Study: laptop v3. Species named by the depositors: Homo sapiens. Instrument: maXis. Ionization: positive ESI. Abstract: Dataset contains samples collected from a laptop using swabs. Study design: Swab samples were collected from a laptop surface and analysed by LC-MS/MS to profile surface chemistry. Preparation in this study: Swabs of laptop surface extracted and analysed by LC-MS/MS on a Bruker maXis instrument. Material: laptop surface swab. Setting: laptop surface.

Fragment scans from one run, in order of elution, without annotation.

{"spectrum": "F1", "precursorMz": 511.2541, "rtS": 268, "moz": [106.0725, 121.1109, 184.0736, 203.0683, 229.1639, 291.1610, 354.1401, 435.2626, 509.3052, 511.2501], "I": [108, 110, 175, 106, 130, 108, 114, 187, 262, 999]}

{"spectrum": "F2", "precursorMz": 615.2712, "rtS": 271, "moz": [166.1076, 229.0519, 247.0695, 319.1313, 320.1323, 329.1654, 612.3361, 613.2459, 613.3347, 613.3489], "I": [126, 124, 147, 999, 299, 137, 126, 183, 128, 236]}

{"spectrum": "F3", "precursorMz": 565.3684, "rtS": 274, "moz": [227.1308, 251.1653, 265.1376, 268.1653, 295.1819, 423.2807, 449.2842, 505.2903, 563.3591, 565.3690], "I": [114, 124, 121, 113, 120, 110, 146, 117, 999, 741]}

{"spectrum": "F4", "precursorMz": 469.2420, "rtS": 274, "moz": [109.1023, 116.0681, 119.0812, 180.0958, 191.0733, 207.0671, 239.0942, 291.1271, 451.2348, 469.2403], "I": [83, 88, 91, 97, 107, 88, 83, 89, 83, 999]}

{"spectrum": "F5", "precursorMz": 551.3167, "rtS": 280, "moz": [207.0643, 317.1700, 335.1815, 336.1866, 433.2636, 517.1887, 548.3665, 549.2886, 549.3727, 551.3102], "I": [269, 303, 328, 241, 229, 450, 263, 467, 999, 294]}

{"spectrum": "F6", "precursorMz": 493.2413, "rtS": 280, "moz": [107.0847, 113.1096, 130.9968, 249.1085, 271.1695, 305.1370, 306.1412, 333.3869, 491.2970, 493.2373], "I": [173, 128, 124, 659, 173, 148, 173, 128, 132, 999]}

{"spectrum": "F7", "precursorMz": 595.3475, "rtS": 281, "moz": [95.0946, 119.0867, 264.1624, 277.1815, 279.1530, 289.1799, 335.2170, 379.2055, 593.3921, 595.3406], "I": [380, 254, 240, 231, 245, 217, 203, 303, 283, 999]}

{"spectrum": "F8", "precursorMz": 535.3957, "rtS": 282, "moz": [184.0723, 191.0989, 251.1267, 335.1839, 393.2316, 433.2633, 518.3156, 533.3008, 533.3818, 535.3976], "I": [999, 294, 297, 369, 439, 325, 249, 364, 294, 923]}

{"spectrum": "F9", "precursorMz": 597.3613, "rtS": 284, "moz": [211.0981, 281.1491, 291.1611, 305.1812, 353.2242, 393.2179, 409.2554, 594.3214, 595.3498, 597.3593], "I": [133, 165, 135, 154, 364, 140, 164, 140, 454, 999]}

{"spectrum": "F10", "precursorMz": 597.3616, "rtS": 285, "moz": [137.0599, 165.0937, 211.0980, 267.1314, 353.2204, 409.2567, 410.2602, 521.3290, 595.3438, 597.3623], "I": [129, 155, 129, 122, 140, 166, 139, 126, 252, 999]}

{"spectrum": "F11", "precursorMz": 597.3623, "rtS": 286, "moz": [245.1339, 286.1347, 331.2628, 335.2097, 353.2261, 409.2538, 579.3506, 594.3250, 595.3455, 597.3618], "I": [64, 73, 62, 68, 82, 67, 70, 71, 110, 999]}

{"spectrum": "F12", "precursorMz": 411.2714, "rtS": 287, "moz": [147.1151, 194.1255, 213.1346, 238.1760, 261.1171, 282.2428, 307.1953, 409.2182, 409.2443, 411.2697], "I": [165, 111, 107, 100, 105, 109, 98, 188, 277, 999]}

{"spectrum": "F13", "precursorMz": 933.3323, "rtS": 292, "moz": [131.0855, 137.0575, 159.0448, 159.1173, 212.0844, 247.1301, 260.1700, 407.1484, 527.3182, 933.3278], "I": [240, 197, 133, 314, 176, 154, 152, 150, 133, 999]}

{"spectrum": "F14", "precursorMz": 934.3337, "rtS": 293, "moz": [107.0846, 179.1112, 195.0971, 236.1304, 317.1852, 431.7581, 449.3108, 569.3605, 652.8885, 934.3402], "I": [178, 184, 263, 178, 222, 208, 184, 228, 193, 999]}

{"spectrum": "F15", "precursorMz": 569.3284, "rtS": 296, "moz": [163.1154, 171.1127, 270.1472, 281.1717, 334.1571, 388.2306, 410.1786, 450.2560, 567.3493, 569.3346], "I": [154, 135, 141, 145, 139, 129, 171, 166, 341, 999]}

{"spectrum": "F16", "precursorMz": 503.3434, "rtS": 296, "moz": [78.9748, 179.9706, 187.0899, 246.0718, 259.0905, 275.7038, 459.2900, 487.3448, 488.3394, 501.3018], "I": [571, 828, 656, 609, 571, 619, 580, 999, 571, 751]}

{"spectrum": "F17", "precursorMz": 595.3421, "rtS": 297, "moz": [131.0902, 153.0907, 279.1556, 351.2150, 352.2149, 353.2303, 439.2220, 593.3354, 593.4194, 595.3414], "I": [301, 321, 294, 461, 348, 408, 274, 381, 368, 999]}

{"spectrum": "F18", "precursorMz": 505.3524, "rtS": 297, "moz": [123.0794, 137.0646, 193.0770, 261.1111, 317.1714, 340.6730, 459.3176, 487.3341, 503.3331, 505.3473], "I": [204, 182, 197, 173, 170, 191, 179, 358, 502, 999]}

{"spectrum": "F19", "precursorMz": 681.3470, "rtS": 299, "moz": [184.0725, 193.1128, 211.0949, 323.1494, 333.2087, 351.2127, 437.2281, 494.2353, 679.3473, 681.3484], "I": [186, 130, 223, 126, 127, 154, 135, 154, 126, 999]}

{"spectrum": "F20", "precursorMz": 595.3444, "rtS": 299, "moz": [125.0619, 210.1141, 351.2117, 359.1421, 407.2361, 409.2529, 435.2345, 495.2563, 593.3470, 595.3452], "I": [94, 75, 100, 72, 93, 72, 112, 86, 134, 999]}

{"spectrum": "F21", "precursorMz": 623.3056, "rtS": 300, "moz": [209.0814, 211.0879, 227.1347, 283.1621, 365.1472, 415.2393, 435.1951, 437.2062, 621.3760, 623.3051], "I": [473, 275, 195, 217, 176, 281, 262, 419, 324, 999]}

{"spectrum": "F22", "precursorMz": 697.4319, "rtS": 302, "moz": [125.0964, 151.0726, 167.0882, 313.1894, 337.2428, 510.3280, 695.3535, 695.4279, 695.4640, 697.4263], "I": [199, 202, 218, 240, 205, 328, 202, 355, 216, 999]}

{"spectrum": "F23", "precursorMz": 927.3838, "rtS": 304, "moz": [177.0887, 191.1093, 193.1183, 305.1924, 627.2771, 747.3272, 807.3342, 867.3727, 923.0124, 927.3879], "I": [237, 252, 214, 192, 184, 227, 265, 519, 399, 999]}

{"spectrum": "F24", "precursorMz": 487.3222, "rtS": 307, "moz": [137.0668, 141.0718, 159.1166, 234.1241, 294.2363, 325.2533, 419.1833, 428.2903, 485.2953, 487.3216], "I": [165, 144, 146, 152, 149, 165, 146, 146, 281, 999]}

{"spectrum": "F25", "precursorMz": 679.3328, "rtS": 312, "moz": [211.0665, 211.0929, 227.1301, 253.1299, 319.1861, 333.1801, 365.1306, 491.2240, 677.3994, 679.3276], "I": [154, 164, 226, 260, 154, 184, 312, 294, 194, 999]}

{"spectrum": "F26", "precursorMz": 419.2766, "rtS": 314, "moz": [145.0699, 177.0112, 214.0931, 230.1375, 233.1093, 401.2663, 402.2652, 417.2259, 417.2624, 419.2807], "I": [111, 125, 115, 119, 144, 138, 119, 129, 165, 999]}

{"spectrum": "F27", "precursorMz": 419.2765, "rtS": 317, "moz": [136.8504, 149.0980, 159.1199, 165.0842, 203.0779, 265.1424, 289.2778, 317.3730, 417.2596, 419.2749], "I": [83, 79, 87, 75, 97, 84, 82, 84, 129, 999]}

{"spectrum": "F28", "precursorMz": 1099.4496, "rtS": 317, "moz": [158.9870, 184.0749, 637.3036, 655.3704, 679.3023, 739.3237, 919.3796, 1039.4347, 1040.4664, 1099.4628], "I": [251, 254, 286, 240, 236, 455, 254, 555, 247, 999]}

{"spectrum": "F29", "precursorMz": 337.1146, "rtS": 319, "moz": [105.0338, 106.0330, 148.9876, 149.0595, 165.0151, 179.0002, 180.0023, 203.0324, 250.0582, 254.0832], "I": [999, 371, 346, 509, 396, 415, 262, 277, 277, 272]}

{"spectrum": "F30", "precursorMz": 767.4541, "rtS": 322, "moz": [125.0945, 153.0930, 211.0934, 227.1281, 337.0984, 353.2310, 437.2125, 579.3552, 765.4276, 767.4533], "I": [263, 124, 176, 238, 131, 205, 344, 431, 188, 999]}

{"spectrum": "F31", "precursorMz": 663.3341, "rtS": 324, "moz": [171.1111, 184.0683, 193.1153, 219.1232, 249.1122, 337.1105, 378.2261, 475.2254, 661.4178, 663.3436], "I": [189, 176, 217, 191, 326, 313, 212, 199, 540, 999]}

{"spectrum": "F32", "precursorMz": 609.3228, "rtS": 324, "moz": [125.0923, 184.0854, 193.1181, 211.0955, 227.1288, 337.1095, 339.2409, 421.2188, 607.3374, 609.3240], "I": [344, 183, 221, 295, 216, 205, 197, 581, 227, 999]}

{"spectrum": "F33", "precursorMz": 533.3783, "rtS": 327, "moz": [153.1152, 279.1858, 317.1723, 337.1086, 391.1624, 513.3604, 530.3650, 531.3062, 531.3570, 533.3802], "I": [84, 80, 100, 110, 79, 81, 94, 79, 266, 999]}

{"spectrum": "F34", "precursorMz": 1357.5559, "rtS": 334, "moz": [169.0988, 221.0952, 253.1523, 407.2355, 463.2760, 583.1382, 703.3441, 1297.5319, 1298.5691, 1357.5698], "I": [193, 184, 219, 181, 174, 178, 178, 212, 295, 999]}

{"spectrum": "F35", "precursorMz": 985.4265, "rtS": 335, "moz": [93.0694, 184.0710, 371.1811, 745.3403, 865.3779, 925.4116, 926.4231, 982.5704, 983.5411, 985.4195], "I": [530, 477, 330, 310, 481, 705, 339, 391, 375, 999]}

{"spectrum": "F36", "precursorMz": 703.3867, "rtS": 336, "moz": [145.0976, 208.1185, 235.1241, 305.2000, 395.2707, 396.2781, 535.2816, 541.3264, 701.4432, 703.3906], "I": [240, 198, 191, 174, 174, 186, 184, 211, 345, 999]}

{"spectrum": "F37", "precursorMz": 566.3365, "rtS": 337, "moz": [125.0968, 227.1349, 261.1062, 331.1822, 347.2284, 353.1717, 407.2349, 563.3534, 564.3566, 566.3367], "I": [279, 389, 322, 322, 283, 299, 303, 708, 330, 999]}

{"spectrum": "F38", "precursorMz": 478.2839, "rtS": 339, "moz": [157.0995, 190.1206, 209.1609, 273.1887, 432.0842, 444.3130, 475.2706, 476.2724, 476.3061, 478.2771], "I": [331, 470, 337, 337, 343, 337, 349, 367, 367, 999]}

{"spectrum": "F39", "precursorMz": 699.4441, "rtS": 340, "moz": [155.0873, 161.1049, 184.0666, 211.0909, 249.1117, 294.2123, 357.1474, 511.3329, 512.3428, 699.4423], "I": [59, 61, 66, 58, 59, 71, 58, 81, 70, 999]}

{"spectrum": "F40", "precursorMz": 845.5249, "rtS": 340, "moz": [244.7911, 307.2109, 325.2495, 356.1635, 361.2036, 516.3100, 543.6543, 791.8035, 807.9912, 845.5153], "I": [220, 223, 230, 213, 237, 216, 266, 213, 432, 999]}

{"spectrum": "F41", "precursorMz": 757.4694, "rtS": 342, "moz": [186.0874, 227.1270, 317.1816, 347.2329, 462.2776, 587.3809, 754.4357, 754.4825, 755.4031, 757.4704], "I": [205, 214, 219, 160, 148, 157, 179, 214, 160, 999]}

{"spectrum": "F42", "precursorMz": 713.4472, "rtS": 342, "moz": [121.1033, 209.1093, 365.1316, 367.1467, 371.1625, 399.2378, 526.3372, 710.4293, 711.4131, 713.4403], "I": [152, 194, 204, 276, 238, 196, 137, 183, 190, 999]}

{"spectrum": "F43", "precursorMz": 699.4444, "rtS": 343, "moz": [119.0888, 213.1107, 305.1391, 357.1472, 361.1993, 362.2275, 365.1325, 366.1352, 697.4187, 699.4355], "I": [336, 211, 219, 270, 447, 341, 418, 228, 276, 999]}

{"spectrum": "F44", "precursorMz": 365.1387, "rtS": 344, "moz": [106.0358, 146.0753, 199.0742, 212.7742, 233.1942, 269.7144, 283.2617, 357.1479, 363.2538, 365.1376], "I": [78, 70, 62, 73, 65, 62, 69, 71, 103, 999]}

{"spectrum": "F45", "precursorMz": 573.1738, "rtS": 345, "moz": [105.0338, 109.0669, 135.0813, 149.0614, 233.0811, 365.1277, 451.1369, 452.1385, 571.3654, 573.1710], "I": [50, 34, 40, 43, 50, 48, 73, 33, 62, 999]}

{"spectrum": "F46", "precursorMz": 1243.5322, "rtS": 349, "moz": [184.0722, 193.1431, 561.3544, 630.3901, 1063.4420, 1064.4552, 1124.4818, 1183.4937, 1183.5455, 1184.5020], "I": [727, 500, 517, 500, 999, 666, 570, 736, 570, 561]}

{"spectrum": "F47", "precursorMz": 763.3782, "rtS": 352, "moz": [146.9817, 203.0456, 221.0542, 321.1439, 322.1487, 365.1361, 366.1403, 421.2325, 422.2397, 423.2473], "I": [121, 44, 116, 202, 42, 152, 70, 999, 230, 42]}

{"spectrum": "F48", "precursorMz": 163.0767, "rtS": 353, "moz": [76.9644, 105.0345, 105.0553, 106.0174, 106.0358, 106.9674, 115.0622, 121.0827, 163.0786], "I": [102, 999, 90, 61, 69, 39, 106, 98, 106]}

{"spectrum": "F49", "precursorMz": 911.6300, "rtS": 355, "moz": [175.1141, 319.0791, 362.2538, 389.1867, 426.2148, 697.9075, 711.5737, 909.5358, 909.6175, 911.6241], "I": [224, 137, 123, 170, 157, 123, 123, 186, 132, 999]}

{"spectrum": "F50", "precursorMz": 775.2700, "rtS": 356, "moz": [197.1178, 243.1025, 365.1341, 366.1375, 373.9078, 431.3038, 433.2413, 435.2624, 519.3602, 771.4897], "I": [66, 124, 999, 248, 77, 67, 71, 74, 66, 76]}

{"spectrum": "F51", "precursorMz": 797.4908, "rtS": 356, "moz": [143.1030, 163.1158, 184.0680, 217.1431, 218.1444, 313.2730, 339.1806, 793.5363, 795.4674, 795.5408], "I": [168, 207, 228, 318, 243, 999, 171, 212, 207, 246]}

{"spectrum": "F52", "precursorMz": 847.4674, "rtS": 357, "moz": [347.0966, 405.1334, 429.1719, 430.1762, 591.2252, 659.3624, 660.3658, 685.4067, 686.4150, 847.4670], "I": [89, 66, 145, 57, 175, 130, 60, 68, 60, 999]}

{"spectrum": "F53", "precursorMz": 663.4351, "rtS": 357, "moz": [125.0939, 171.1026, 223.1378, 227.1270, 245.1405, 313.2709, 365.1354, 366.1421, 483.3646, 661.4448], "I": [253, 209, 168, 460, 466, 287, 999, 376, 264, 245]}

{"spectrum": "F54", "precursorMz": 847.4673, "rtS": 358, "moz": [243.0822, 313.2706, 347.0922, 429.1714, 497.3110, 591.2283, 659.3597, 660.3595, 685.4188, 847.4667], "I": [81, 88, 126, 162, 127, 118, 129, 152, 137, 999]}

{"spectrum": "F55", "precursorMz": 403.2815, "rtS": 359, "moz": [90.0763, 120.0651, 165.0126, 238.1911, 244.0793, 365.1508, 385.2779, 386.2866, 392.8669, 403.2827], "I": [67, 66, 79, 75, 72, 65, 103, 66, 66, 999]}

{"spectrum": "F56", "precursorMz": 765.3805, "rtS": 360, "moz": [203.0555, 227.1310, 283.0194, 284.0156, 415.2245, 483.3643, 505.3501, 505.4141, 506.3563, 765.3855], "I": [109, 100, 999, 93, 112, 200, 411, 93, 214, 521]}

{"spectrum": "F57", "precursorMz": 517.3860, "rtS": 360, "moz": [125.0985, 171.0989, 228.1339, 245.1396, 257.1957, 481.3534, 500.3820, 515.2810, 515.3646, 517.3812], "I": [165, 271, 191, 235, 142, 208, 155, 189, 420, 999]}

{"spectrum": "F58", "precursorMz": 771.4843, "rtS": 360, "moz": [123.0046, 155.0671, 191.0678, 317.1657, 365.1294, 415.1342, 507.2725, 507.3626, 685.3737, 771.4844], "I": [77, 75, 108, 80, 87, 80, 129, 106, 138, 999]}

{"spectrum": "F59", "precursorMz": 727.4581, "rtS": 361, "moz": [153.0930, 171.1008, 184.0752, 209.1337, 383.2048, 415.2341, 451.2666, 641.3376, 725.4474, 727.4570], "I": [90, 106, 105, 94, 143, 98, 94, 106, 109, 999]}

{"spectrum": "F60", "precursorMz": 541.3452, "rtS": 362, "moz": [171.1007, 194.8491, 227.1275, 261.1096, 262.1092, 265.1414, 267.1560, 301.1407, 539.3522, 541.3472], "I": [98, 72, 87, 773, 454, 259, 170, 201, 292, 999]}
